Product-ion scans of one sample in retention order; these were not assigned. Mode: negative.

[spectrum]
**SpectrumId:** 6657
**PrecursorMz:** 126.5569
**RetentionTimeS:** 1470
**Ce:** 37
126.9054 ... 999
127.0495 ... 8

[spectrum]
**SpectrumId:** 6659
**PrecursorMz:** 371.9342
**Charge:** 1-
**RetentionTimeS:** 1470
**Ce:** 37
126.9054 ... 999

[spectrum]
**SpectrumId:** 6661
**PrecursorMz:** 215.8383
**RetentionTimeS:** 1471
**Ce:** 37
50.4478 ... 39
68.4966 ... 41
108.7140 ... 39
112.4618 ... 44
126.9054 ... 490
215.8387 ... 999

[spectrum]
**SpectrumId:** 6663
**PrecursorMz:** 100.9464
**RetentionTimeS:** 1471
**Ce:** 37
84.9515 ... 42
100.9464 ... 999

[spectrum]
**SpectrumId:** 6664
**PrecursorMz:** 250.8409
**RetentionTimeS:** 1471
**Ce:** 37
100.9464 ... 999
126.9054 ... 92
250.8408 ... 160

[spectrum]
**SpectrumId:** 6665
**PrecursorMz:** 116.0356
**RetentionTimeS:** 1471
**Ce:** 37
53.3852 ... 790
66.1938 ... 742
69.5968 ... 660
71.4125 ... 714
79.2280 ... 757
103.9897 ... 999

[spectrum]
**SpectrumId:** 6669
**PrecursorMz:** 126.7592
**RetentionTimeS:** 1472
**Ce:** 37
126.9054 ... 999
127.0500 ... 6

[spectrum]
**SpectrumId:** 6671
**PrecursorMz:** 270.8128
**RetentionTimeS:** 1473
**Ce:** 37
126.9054 ... 999

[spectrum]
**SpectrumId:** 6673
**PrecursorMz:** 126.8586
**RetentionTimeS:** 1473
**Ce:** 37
126.7570 ... 11
126.9055 ... 999
127.0489 ... 11

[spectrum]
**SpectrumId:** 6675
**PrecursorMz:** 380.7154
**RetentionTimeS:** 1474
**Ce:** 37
126.9053 ... 999
380.7161 ... 97

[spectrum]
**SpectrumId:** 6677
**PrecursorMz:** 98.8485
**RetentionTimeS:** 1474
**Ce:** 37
82.9544 ... 999

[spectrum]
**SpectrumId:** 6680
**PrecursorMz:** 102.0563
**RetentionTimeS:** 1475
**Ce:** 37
72.4274 ... 999
102.0561 ... 633

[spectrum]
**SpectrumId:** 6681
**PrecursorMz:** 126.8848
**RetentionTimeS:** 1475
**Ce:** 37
126.9054 ... 999
127.0492 ... 6

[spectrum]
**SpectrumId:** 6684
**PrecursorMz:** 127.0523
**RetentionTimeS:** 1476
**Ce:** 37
126.9055 ... 999

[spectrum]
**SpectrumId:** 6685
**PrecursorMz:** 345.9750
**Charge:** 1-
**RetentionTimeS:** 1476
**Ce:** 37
99.0480 ... 115
100.9464 ... 999
166.0104 ... 106
252.3047 ... 138
278.0256 ... 150

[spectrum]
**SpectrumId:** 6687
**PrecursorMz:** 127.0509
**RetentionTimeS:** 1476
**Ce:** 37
126.9053 ... 999

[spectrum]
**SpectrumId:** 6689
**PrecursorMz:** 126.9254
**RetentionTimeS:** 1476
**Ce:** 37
126.9054 ... 999

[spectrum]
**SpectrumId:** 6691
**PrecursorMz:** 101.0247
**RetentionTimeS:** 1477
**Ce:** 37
84.9514 ... 999

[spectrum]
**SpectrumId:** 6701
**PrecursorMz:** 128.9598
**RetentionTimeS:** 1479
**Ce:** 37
58.0259 ... 999
94.4346 ... 999

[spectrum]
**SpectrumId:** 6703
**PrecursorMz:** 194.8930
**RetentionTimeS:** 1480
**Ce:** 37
96.9697 ... 44
126.9054 ... 999
194.8930 ... 35

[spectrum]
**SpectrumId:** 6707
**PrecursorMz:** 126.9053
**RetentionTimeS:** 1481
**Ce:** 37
126.9053 ... 999

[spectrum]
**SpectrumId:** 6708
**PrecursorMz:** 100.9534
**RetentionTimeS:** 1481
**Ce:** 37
84.9515 ... 999

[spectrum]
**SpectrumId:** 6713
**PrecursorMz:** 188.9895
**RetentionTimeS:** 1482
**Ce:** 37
50.1675 ... 119
72.2274 ... 118
76.3522 ... 107
90.2506 ... 135
114.9891 ... 817
119.0244 ... 119
142.9838 ... 999

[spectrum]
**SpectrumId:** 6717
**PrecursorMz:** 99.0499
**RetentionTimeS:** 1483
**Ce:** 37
82.9544 ... 999

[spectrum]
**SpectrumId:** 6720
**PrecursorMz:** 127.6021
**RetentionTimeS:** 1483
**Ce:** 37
50.7546 ... 515
64.8107 ... 538
72.4382 ... 999
121.7531 ... 539

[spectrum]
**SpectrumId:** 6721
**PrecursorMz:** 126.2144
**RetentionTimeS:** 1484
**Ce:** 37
50.3585 ... 843
55.6201 ... 893
63.3849 ... 782
73.4331 ... 999
102.3939 ... 935

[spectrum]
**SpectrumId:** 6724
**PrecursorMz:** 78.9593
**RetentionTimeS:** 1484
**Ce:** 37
51.2161 ... 25
63.6981 ... 21
66.7697 ... 24
71.2263 ... 90
73.8106 ... 24
74.2286 ... 19
74.4960 ... 21
78.9592 ... 999

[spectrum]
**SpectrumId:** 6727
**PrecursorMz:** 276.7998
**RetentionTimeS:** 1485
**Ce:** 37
126.9053 ... 999
276.7999 ... 758

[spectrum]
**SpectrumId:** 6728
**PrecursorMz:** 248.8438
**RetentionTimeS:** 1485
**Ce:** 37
98.9492 ... 999
112.9858 ... 28
126.9052 ... 116
248.8439 ... 164

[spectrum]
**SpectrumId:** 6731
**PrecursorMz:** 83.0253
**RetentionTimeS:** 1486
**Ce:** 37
50.3023 ... 73
54.2892 ... 72
56.5926 ... 70
66.5847 ... 67
70.7079 ... 76
72.7120 ... 106
83.0252 ... 999

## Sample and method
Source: Mus musculus
MS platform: Thermo Q Exactive Plus Orbitrap
Sample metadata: material: primary hepatocytes; time: 60 min after glutamine; treatment: 5 mM glutamine resupply after glutamine-free medium; genotype: wild type; chromatography: Other; HILICpak VT50 2D column (150 mm x 2.0 mm, 5 µm particle size, Shodex, Japan)
Title: GLS2KO vs WT mouse hepatocytes
Repository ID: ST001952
